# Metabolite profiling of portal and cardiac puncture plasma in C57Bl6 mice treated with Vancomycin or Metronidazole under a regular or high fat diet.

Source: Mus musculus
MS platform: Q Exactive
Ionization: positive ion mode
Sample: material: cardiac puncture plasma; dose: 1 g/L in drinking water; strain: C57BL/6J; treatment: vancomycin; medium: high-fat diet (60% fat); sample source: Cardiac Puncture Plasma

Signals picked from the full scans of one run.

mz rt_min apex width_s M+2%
110.019 5.65 1.9e6 11 -
185.127 5.65 9.2e5 4 -
758.598 5.65 4.8e5 4 -
366.289 5.65 5.7e5 4 31
82.726 5.65 1.8e5 3 -
130.158 5.65 8.4e5 3 -
760.613 5.65 2.4e5 4 -
730.568 5.66 1.8e6 3 -
733.587 5.66 4.1e5 4 -
348.323 5.66 2.0e5 8 -
581.329 5.66 1.9e5 2 -
516.299 5.66 1.8e5 6 -
226.142 5.67 3.0e5 8 -
110.019 5.67 1.6e6 3 -
732.583 5.67 8.6e5 4 -
716.516 5.68 2.1e6 3 30
335.092 5.68 2.2e5 8 -
677.241 5.68 3.3e5 4 -
571.425 5.68 2.8e5 4 -
520.034 5.68 1.7e5 4 -
704.552 5.69 3.4e5 4 -
702.537 5.69 3.7e5 4 -
270.313 5.70 6.0e5 4 -
231.082 5.70 2.0e5 12 -
340.355 5.70 1.5e6 5 -
254.158 5.70 2.9e5 11 -
110.019 5.71 1.5e6 6 -
341.358 5.72 3.4e5 5 -
124.086 5.73 2.7e5 5 -
374.339 5.74 4.1e5 4 -
262.178 5.74 3.4e5 7 -
621.298 5.74 2.2e5 3 -
468.438 5.74 5.0e5 3 7
361.271 5.74 4.5e5 3 -
157.060 5.75 3.0e5 4 -
242.282 5.76 4.4e5 4 -
256.298 5.76 2.2e5 5 -
417.072 5.77 1.7e5 3 -
391.281 5.78 2.4e5 69 -
440.407 5.78 9.3e5 3 6
